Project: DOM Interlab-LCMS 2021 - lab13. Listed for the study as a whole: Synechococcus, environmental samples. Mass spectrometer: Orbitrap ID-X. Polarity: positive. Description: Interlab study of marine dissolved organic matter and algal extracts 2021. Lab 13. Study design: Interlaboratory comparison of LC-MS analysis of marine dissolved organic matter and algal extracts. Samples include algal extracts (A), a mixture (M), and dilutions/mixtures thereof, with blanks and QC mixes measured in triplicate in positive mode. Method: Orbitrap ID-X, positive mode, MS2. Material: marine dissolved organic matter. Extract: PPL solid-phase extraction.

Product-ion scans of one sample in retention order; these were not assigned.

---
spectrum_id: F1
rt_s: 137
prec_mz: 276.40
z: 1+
productMz: [60.14,84.13,85.11,87.11,99.14,114.08,115.13,144.24,150.24,164.05,167.27,173.54,174.04,192.07,217.27,254.13,258.40,259.36,276.40,276.43,276.47]
h: [6,2,100,4,3,3,19,3,2,3,2,4,3,3,15,4,5,2,66,81,9]

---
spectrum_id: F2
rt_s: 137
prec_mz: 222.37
productMz: [58.12,87.13,91.14,112.08,119.17,130.22,135.18,140.10,141.10,158.13,162.25,163.20,164.31,176.28,178.30,204.30,204.32,222.30,222.33,222.35,222.37,222.41]
h: [17,7,75,36,14,7,9,18,6,12,6,8,6,11,15,15,10,8,100,29,100,56]

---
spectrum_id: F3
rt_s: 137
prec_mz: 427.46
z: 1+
productMz: [71.16,85.19,101.16,111.15,129.18,147.21,173.54,194.88,212.27,269.38,269.48,270.38,271.40,285.39,299.42,300.43,393.47,400.12,427.46,427.60,427.64]
h: [13,14,11,12,17,13,3,1,2,42,4,5,19,3,6,3,2,1,100,6,6]

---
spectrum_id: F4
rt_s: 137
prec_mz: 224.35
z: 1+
productMz: [57.00,58.12,60.14,73.01,79.13,91.04,91.14,93.16,98.07,114.08,121.18,132.11,138.10,142.10,156.13,160.13,164.23,165.22,201.17,224.31,224.35,224.39]
h: [9,4,3,6,6,3,4,18,9,100,7,19,3,57,3,24,2,13,2,7,34,21]

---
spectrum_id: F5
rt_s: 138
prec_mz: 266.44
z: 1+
productMz: [111.15,124.20,127.16,149.14,159.17,173.54,180.32,198.31,199.26,203.20,206.32,213.29,226.24,234.27,234.34,248.37,248.41,249.37,266.37,266.40,266.44,266.47]
h: [4,3,7,1,1,2,3,11,2,1,3,2,2,1,3,4,3,4,4,28,100,5]

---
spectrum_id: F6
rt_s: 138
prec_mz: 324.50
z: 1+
productMz: [59.11,84.13,97.16,115.19,136.21,146.85,146.86,165.22,182.26,192.33,279.41,289.40,306.47,307.43,324.43,324.47,324.50,324.54]
h: [5,3,3,7,4,2,2,4,3,8,4,3,3,11,4,11,100,22]

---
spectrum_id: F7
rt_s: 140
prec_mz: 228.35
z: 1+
productMz: [80.13,81.15,88.13,93.16,95.18,108.19,119.09,120.09,122.22,126.14,126.18,150.24,164.10,164.13,168.27,210.32,228.26,228.33,228.35,228.39,228.40,228.46]
h: [28,10,20,9,24,6,4,9,61,10,26,19,4,5,100,8,5,19,97,26,12,30]

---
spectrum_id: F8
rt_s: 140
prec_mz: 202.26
productMz: [54.09,69.10,84.13,95.15,96.18,97.16,98.16,100.17,111.17,124.20,125.18,126.18,132.11,133.11,142.23,150.13,166.25,202.26,202.29,202.31]
h: [13,5,16,26,14,16,11,9,46,17,18,10,3,2,16,2,11,100,16,8]

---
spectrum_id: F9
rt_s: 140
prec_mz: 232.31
productMz: [72.15,84.13,87.13,104.17,105.14,106.07,119.20,137.23,146.85,150.09,150.10,152.22,165.25,168.12,174.30,197.31,204.28,232.31,232.33,232.34,232.36,232.40]
h: [8,6,7,7,9,6,4,5,3,7,3,7,8,4,4,6,7,14,8,8,100,30]

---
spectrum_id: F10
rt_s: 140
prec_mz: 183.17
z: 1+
productMz: [57.00,67.12,73.01,79.13,81.15,85.11,87.11,91.04,93.16,95.18,101.14,109.17,113.15,114.08,119.09,123.20,127.18,132.11,142.10,155.14,160.13,183.30]
h: [12,4,23,3,10,3,22,12,8,8,7,3,3,100,8,8,35,60,10,6,19,51]

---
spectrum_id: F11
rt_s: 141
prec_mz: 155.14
productMz: [55.07,55.11,67.12,71.12,73.01,73.15,81.15,91.04,95.11,95.14,95.18,109.07,109.17,109.21,114.08,114.20,127.20,132.11,137.20,155.18,155.22,155.31]
h: [3,4,7,3,94,8,8,69,4,17,3,9,6,3,100,20,7,27,7,4,12,12]

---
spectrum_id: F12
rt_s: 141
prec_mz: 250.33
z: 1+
productMz: [66.01,99.08,105.14,124.10,162.25,173.54,176.28,177.25,203.27,204.14,204.28,204.30,222.31,227.18,232.31,232.33,232.36,250.32,250.33,250.35,250.39,250.43]
h: [1,2,21,2,3,6,4,6,4,2,26,7,4,2,64,8,8,4,21,28,100,51]

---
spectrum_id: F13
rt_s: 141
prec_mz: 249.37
productMz: [59.11,81.15,105.14,124.10,126.11,173.54,176.16,189.29,203.32,204.28,205.34,231.30,231.34,231.38,232.31,249.33,249.37,249.41,249.41,249.44]
h: [4,4,6,2,2,7,2,4,24,5,8,4,22,4,16,12,100,15,16,5]

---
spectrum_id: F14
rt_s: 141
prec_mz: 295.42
productMz: [69.10,83.13,97.12,119.20,139.18,146.85,146.86,173.54,217.31,235.34,236.32,245.13,249.37,263.36,277.39,277.43,278.38,278.41,295.38,295.42,295.46,295.50]
h: [4,5,4,6,8,5,4,6,6,12,5,4,6,6,41,7,10,8,7,100,62,10]

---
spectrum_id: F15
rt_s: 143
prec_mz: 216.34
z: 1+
productMz: [55.11,70.13,81.11,85.15,97.16,98.16,113.17,124.20,125.18,140.21,142.23,152.09,156.26,166.25,172.27,175.15,184.28,216.34,216.35]
h: [6,9,7,11,10,100,33,23,20,57,21,4,38,17,14,2,14,45,9]

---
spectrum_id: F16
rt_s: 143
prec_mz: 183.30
productMz: [55.11,57.00,67.12,73.01,79.13,81.15,87.11,91.04,91.14,93.16,95.18,98.07,101.14,113.15,114.08,119.09,123.20,127.18,132.11,142.10,160.13,183.30]
h: [3,16,6,13,4,13,37,9,3,14,6,6,10,3,100,6,6,58,20,17,7,90]

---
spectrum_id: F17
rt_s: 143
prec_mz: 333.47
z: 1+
productMz: [69.05,146.84,146.85,150.21,173.54,227.34,255.37,257.38,273.39,283.39,287.42,299.37,301.42,302.42,315.37,315.45,316.45,333.40,333.44,333.47,333.51,333.55]
h: [2,2,2,3,4,7,10,5,10,5,9,2,21,4,3,34,3,3,7,100,19,5]

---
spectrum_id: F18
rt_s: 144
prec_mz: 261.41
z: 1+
productMz: [61.07,67.12,71.12,72.15,75.10,81.11,81.15,86.18,87.11,91.14,95.18,102.16,105.14,107.19,119.20,149.17,162.24,173.54,177.30,243.35,261.38,261.41]
h: [19,7,5,8,5,4,4,4,4,4,48,6,3,4,5,2,6,5,4,11,32,100]

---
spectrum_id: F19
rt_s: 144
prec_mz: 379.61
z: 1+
productMz: [71.16,105.14,173.54,188.31,204.28,232.31,233.31,250.33,251.34,362.49,379.49,379.53,379.57]
h: [8,7,3,4,3,83,11,100,14,2,2,11,9]

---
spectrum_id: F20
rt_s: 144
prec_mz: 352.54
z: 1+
productMz: [74.13,85.11,88.16,98.16,118.20,142.23,160.26,161.26,173.54,174.28,320.49,335.46,336.44,352.49,352.52,352.54,352.56]
h: [6,8,15,6,8,7,100,6,6,10,17,16,5,9,54,18,15]

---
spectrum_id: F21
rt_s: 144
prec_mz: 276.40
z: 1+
productMz: [57.13,69.10,87.13,95.14,105.17,119.13,146.85,149.17,166.25,167.26,173.25,173.54,201.25,205.30,219.27,219.33,229.32,233.36,238.34,247.35,261.38,262.37]
h: [7,5,5,5,5,9,3,77,5,5,5,5,32,6,100,5,5,8,5,7,35,5]

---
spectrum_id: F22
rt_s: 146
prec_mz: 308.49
productMz: [59.11,124.20,126.15,137.20,142.23,166.25,173.54,180.21,184.28,210.29,223.26,245.13,263.36,263.40,291.39,291.42,308.38,308.42,308.45,308.49,308.53]
h: [7,5,21,9,6,4,7,2,20,9,8,3,4,3,14,12,14,7,32,100,18]

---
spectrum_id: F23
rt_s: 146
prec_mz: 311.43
productMz: [69.10,91.14,119.20,121.22,131.22,135.18,149.24,161.26,177.23,203.31,209.32,237.35,293.40,293.44,294.39,294.43,311.43,311.47,311.51]
h: [2,4,6,4,15,26,10,33,2,4,16,15,7,7,4,4,15,100,12]

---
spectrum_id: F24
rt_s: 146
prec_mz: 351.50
productMz: [69.10,85.11,88.16,98.16,101.16,142.23,146.85,155.19,160.26,169.22,173.25,173.54,174.28,268.96,320.49,333.44,333.47,334.42,335.46,351.47,351.50,351.54]
h: [3,7,16,8,7,10,4,4,100,4,7,7,15,4,19,12,10,8,10,14,70,48]

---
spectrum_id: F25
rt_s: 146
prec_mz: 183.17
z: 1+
productMz: [57.00,67.12,73.01,79.13,81.15,85.09,87.11,91.04,91.14,93.16,95.18,101.14,113.15,114.08,119.09,123.20,127.18,132.10,142.10,155.14,160.13,183.30]
h: [9,7,16,5,16,3,42,8,3,14,7,12,4,76,6,5,66,41,8,5,14,100]

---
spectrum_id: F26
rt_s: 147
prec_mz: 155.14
productMz: [55.11,67.12,73.01,73.15,79.13,81.15,85.15,91.04,95.14,95.18,109.07,109.17,109.21,114.08,114.20,127.20,132.10,137.20,155.19,155.21,155.22,155.31]
h: [3,5,82,8,3,7,3,72,9,3,10,4,3,100,19,4,23,3,3,7,6,12]

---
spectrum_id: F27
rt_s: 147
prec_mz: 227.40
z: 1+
productMz: [69.14,70.14,80.13,81.15,88.13,95.18,96.18,97.18,113.22,114.20,115.09,115.21,120.09,122.22,126.14,126.18,150.24,164.10,164.13,168.27,182.13,210.38]
h: [19,9,24,12,18,18,48,48,14,43,6,29,10,49,9,16,18,5,4,100,5,63]

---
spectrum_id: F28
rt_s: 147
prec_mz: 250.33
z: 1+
productMz: [59.11,81.15,88.13,91.14,95.14,99.08,105.14,146.20,173.54,191.30,205.29,206.32,215.29,219.33,233.31,233.32,233.36,234.34]
h: [20,3,27,3,4,3,3,100,5,3,4,4,3,3,12,6,5,4]

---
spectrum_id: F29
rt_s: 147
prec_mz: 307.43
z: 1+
productMz: [59.11,117.21,124.20,126.15,142.23,146.85,147.24,180.21,184.28,207.32,210.29,223.26,246.36,263.37,263.40,273.39,291.39,291.42,292.37,292.41]
h: [100,15,20,65,21,9,12,10,66,13,30,32,12,14,13,12,45,56,16,23]

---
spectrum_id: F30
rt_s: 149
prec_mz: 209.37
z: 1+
productMz: [69.14,79.13,85.04,89.15,96.18,113.22,124.10,127.10,149.24,154.20,158.15,167.25,191.31,192.29,195.27,209.26,209.30,209.32,209.34,209.35,209.36,209.37]
h: [23,14,9,9,100,19,5,7,11,6,4,67,48,14,10,6,64,13,79,13,22,85]

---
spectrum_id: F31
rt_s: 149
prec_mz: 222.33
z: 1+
productMz: [57.00,58.12,60.14,73.01,79.13,91.04,91.14,93.16,98.07,114.08,121.18,132.11,138.10,142.10,156.13,160.13,165.22,178.13,201.17]
h: [8,5,3,6,5,4,4,21,9,100,9,17,2,57,4,25,14,3,3]

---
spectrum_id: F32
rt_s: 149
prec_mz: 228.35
productMz: [69.14,70.14,79.13,96.18,97.18,113.22,114.20,114.22,115.21,119.09,120.09,122.22,126.14,164.10,164.13,168.27,210.38,228.26,228.35,228.38,228.40,228.46]
h: [5,3,2,14,13,3,12,3,11,1,1,4,1,1,1,7,18,1,7,2,100,3]

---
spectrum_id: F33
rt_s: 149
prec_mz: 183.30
productMz: [57.00,67.12,69.14,73.01,79.13,81.15,87.11,91.04,93.16,95.18,101.14,113.15,114.08,119.09,123.20,127.18,132.10,142.10,155.14,160.13,183.20,183.30]
h: [8,7,4,16,4,16,40,8,14,7,13,4,62,5,7,63,37,7,4,12,11,100]

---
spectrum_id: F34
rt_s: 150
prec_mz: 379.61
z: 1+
productMz: [71.16,105.14,126.18,138.19,173.54,173.55,188.31,204.28,232.31,233.31,250.33,251.34,361.50,362.49,379.49,379.53,379.57]
h: [6,7,2,5,2,2,6,5,83,12,100,16,2,3,2,12,9]

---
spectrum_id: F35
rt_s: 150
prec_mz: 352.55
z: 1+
productMz: [85.11,88.16,127.17,160.26,167.25,174.29,184.29,212.31,235.29,307.48,320.49,325.51,335.46,335.50,352.45,352.49,352.53,352.54,352.56]
h: [6,29,3,90,18,45,24,24,4,34,17,100,18,15,11,12,62,22,31]

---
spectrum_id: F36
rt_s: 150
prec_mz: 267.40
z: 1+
productMz: [81.15,95.18,108.86,109.21,136.21,152.95,173.54,179.26,200.17,203.32,205.34,208.30,217.11,227.18,231.34,245.13,249.33,249.37,250.35,267.40,267.43,267.44]
h: [8,8,3,6,23,3,15,20,4,10,17,7,5,3,36,4,8,36,12,100,31,20]

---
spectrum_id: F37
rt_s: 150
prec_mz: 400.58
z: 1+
productMz: [83.13,85.11,87.13,99.14,101.16,111.15,113.14,127.16,129.18,145.19,155.19,169.22,173.22,319.43,347.46,365.45,365.49,383.48,383.52,400.52,400.55,400.62]
h: [18,22,21,19,28,27,15,18,22,13,100,15,50,16,18,24,24,17,19,15,27,16]

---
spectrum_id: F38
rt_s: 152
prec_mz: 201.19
productMz: [57.09,73.01,81.15,95.18,114.08,115.09,116.09,123.20,132.10,133.09,134.12,141.19,150.13,151.22,156.13,160.13,173.17,173.55,178.13,178.16,201.30,201.35]
h: [6,7,15,19,25,6,12,25,100,10,7,7,50,15,17,20,8,7,9,17,8,13]

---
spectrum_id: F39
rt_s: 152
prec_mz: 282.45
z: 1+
productMz: [67.12,70.13,83.92,95.18,127.21,128.83,136.21,155.24,161.95,173.54,173.55,178.26,189.24,189.28,238.38,266.37,266.40,266.44,267.35,267.40]
h: [25,75,16,24,100,19,26,56,16,40,50,41,20,29,22,39,33,40,28,77]

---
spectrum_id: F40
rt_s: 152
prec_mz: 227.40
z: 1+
productMz: [69.14,79.13,96.18,97.16,113.22,114.20,115.19,209.37,227.40]
h: [8,4,28,1,6,25,1,22,100]

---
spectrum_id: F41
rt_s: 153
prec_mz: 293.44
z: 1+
productMz: [69.10,71.12,81.11,85.11,97.12,99.14,103.14,109.14,124.23,127.16,129.18,141.19,145.19,169.22,173.54,187.25,219.30,229.30,247.33,264.37,278.38,278.41]
h: [14,5,9,5,63,12,7,14,7,50,5,6,6,8,6,100,35,9,14,6,5,6]

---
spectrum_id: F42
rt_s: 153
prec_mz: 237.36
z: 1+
productMz: [121.22,127.10,139.18,149.22,149.24,163.25,173.15,173.54,173.55,175.19,177.28,191.26,191.31,193.23,205.30,219.33,220.31,237.27,237.32,237.36,237.39,237.44]
h: [4,2,2,4,4,3,2,5,6,18,19,4,13,2,37,13,5,5,8,100,14,4]

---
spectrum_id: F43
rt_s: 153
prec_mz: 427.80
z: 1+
productMz: [71.16,83.13,85.19,101.16,111.15,127.16,129.18,147.21,169.22,170.16,173.54,197.24,269.48,329.43,375.48,393.47,393.51,410.52,411.50,411.54,427.60,427.64]
h: [68,12,77,67,79,15,100,56,12,7,30,29,61,15,24,10,26,15,13,23,24,18]

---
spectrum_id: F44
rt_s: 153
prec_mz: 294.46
productMz: [113.17,120.20,124.20,132.10,146.85,146.86,152.22,182.26,233.36,234.34,248.41,253.37,276.43,277.39,294.35,294.41,294.42,294.44,294.46,294.50]
h: [3,5,3,2,1,1,3,3,3,2,3,8,2,8,4,3,17,19,100,26]

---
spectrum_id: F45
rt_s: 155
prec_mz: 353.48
productMz: [167.25,173.54,184.29,195.27,212.31,240.34,290.44,296.45,307.48,308.47,325.51,326.51,335.50,353.48,353.53,353.55]
h: [7,2,9,2,10,2,3,2,13,4,35,3,5,3,100,2]

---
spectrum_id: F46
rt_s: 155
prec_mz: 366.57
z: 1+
productMz: [85.11,88.16,112.19,132.23,156.26,173.54,173.55,174.28,307.43,325.46,349.45,349.49,366.48,366.52,366.55,366.57,366.59]
h: [5,21,23,12,15,14,12,81,12,13,15,21,17,45,100,16,12]

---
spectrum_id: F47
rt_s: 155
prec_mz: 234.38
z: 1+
productMz: [83.13,108.07,110.17,111.15,114.08,128.20,146.84,146.85,170.25,173.54,174.26,174.30,189.11,194.12,202.31,216.32,217.31,234.34,234.36,234.38,234.42,234.45]
h: [7,3,3,6,3,10,2,2,7,3,3,3,1,5,4,3,3,25,4,100,13,4]

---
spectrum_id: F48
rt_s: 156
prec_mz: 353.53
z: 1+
productMz: [167.25,173.54,184.29,194.28,195.27,212.31,290.44,307.48,308.47,325.51,326.51,335.46,335.50,336.41,336.44,353.48,353.53]
h: [7,3,8,2,2,13,3,15,4,39,4,3,6,1,2,5,100]

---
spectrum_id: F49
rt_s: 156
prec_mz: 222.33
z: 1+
productMz: [57.00,58.12,60.14,73.01,79.13,91.04,91.14,93.16,95.14,114.08,119.17,121.18,132.11,133.09,142.10,155.14,156.13,160.13,165.22,178.13,183.17,201.17]
h: [6,7,3,10,7,6,5,26,3,100,3,11,54,2,33,6,7,56,17,5,5,4]

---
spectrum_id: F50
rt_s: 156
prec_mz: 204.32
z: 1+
productMz: [55.94,70.13,81.15,85.11,88.16,97.16,109.17,111.18,115.09,115.15,126.22,129.22,141.23,154.24,169.25,186.24,187.28,204.27,204.30,204.33,204.34]
h: [3,42,19,6,24,18,19,20,3,4,100,23,31,80,29,3,17,16,16,44,55]

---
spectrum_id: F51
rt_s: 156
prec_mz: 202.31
productMz: [55.07,55.11,59.11,69.10,72.12,82.15,83.13,84.13,86.15,110.17,111.15,111.15,125.18,128.20,132.11,142.23,146.84,146.85,152.22,170.25,184.28,202.31]
h: [4,20,15,3,16,15,82,21,20,34,3,62,13,100,6,14,4,5,16,30,19,24]

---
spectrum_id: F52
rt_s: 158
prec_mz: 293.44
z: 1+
productMz: [85.11,101.16,108.19,135.23,136.21,149.17,150.13,154.24,173.54,231.38,257.38,263.40,275.38,275.41,276.40,293.37,293.40,293.44,293.48,293.51]
h: [2,2,3,2,3,1,1,3,4,2,2,3,3,10,3,1,7,100,10,2]

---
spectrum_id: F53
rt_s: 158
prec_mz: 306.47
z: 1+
productMz: [59.11,81.15,84.16,109.17,111.15,119.20,123.20,129.23,137.20,173.54,173.55,227.22,245.13,248.34,263.40,290.43,291.39,291.42]
h: [48,31,100,25,22,22,75,28,74,22,50,22,13,23,22,25,35,94]

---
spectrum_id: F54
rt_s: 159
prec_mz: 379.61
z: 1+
productMz: [71.16,105.14,138.19,173.54,188.31,204.28,222.31,232.31,233.31,250.33,251.34,361.50,379.53,379.57]
h: [6,7,2,3,12,3,2,77,11,100,15,3,12,8]

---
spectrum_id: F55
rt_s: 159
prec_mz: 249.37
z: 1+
productMz: [105.14,127.16,138.23,163.25,164.26,168.13,173.54,188.33,189.29,203.32,204.28,205.34,209.15,214.33,231.34,231.38,232.31,249.33,249.37,249.41]
h: [1,2,2,2,2,1,2,2,3,4,3,2,1,3,8,27,6,8,100,12]

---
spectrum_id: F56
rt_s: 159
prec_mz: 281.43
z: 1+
productMz: [69.10,85.11,95.18,123.20,124.20,133.23,136.20,162.20,164.23,173.54,221.31,245.37,263.36,263.40,264.35,264.38,281.39,281.43,281.47]
h: [2,2,3,3,6,3,10,5,2,2,3,32,5,25,2,4,12,100,10]

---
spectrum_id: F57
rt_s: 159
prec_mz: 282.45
productMz: [58.12,84.16,157.15,169.22,173.54,197.24,198.22,208.34,222.37,237.36,242.12,242.25,246.38,264.38,264.42,265.38,282.38,282.41,282.45,282.49,282.50,282.56]
h: [2,2,2,1,5,2,2,5,3,3,2,3,3,4,5,4,4,8,100,11,12,2]

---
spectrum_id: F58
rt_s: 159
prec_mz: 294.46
productMz: [70.13,83.14,84.13,120.20,127.16,132.10,146.84,146.85,166.25,230.38,231.34,234.38,249.37,276.41,276.43,277.39,294.42,294.44,294.46,294.50]
h: [2,3,3,7,1,3,1,1,3,2,4,3,4,5,4,11,12,16,100,25]

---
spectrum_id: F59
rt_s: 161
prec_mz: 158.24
productMz: [50.81,55.07,55.11,70.13,84.13,95.18,97.10,98.16,100.17,104.14,117.08,126.18,130.19,133.95,140.25,158.15,158.17,158.22,158.24,158.25,158.27,158.31]
h: [2,29,4,15,15,9,3,100,3,3,4,6,3,3,3,8,3,4,38,27,4,16]

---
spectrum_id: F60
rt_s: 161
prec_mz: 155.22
productMz: [55.07,55.11,67.12,71.12,73.01,79.13,81.15,83.13,85.15,91.04,95.14,109.07,109.17,114.08,114.20,127.20,132.11,155.22,155.31]
h: [4,2,6,2,13,10,50,7,24,12,30,3,41,12,4,100,7,10,3]
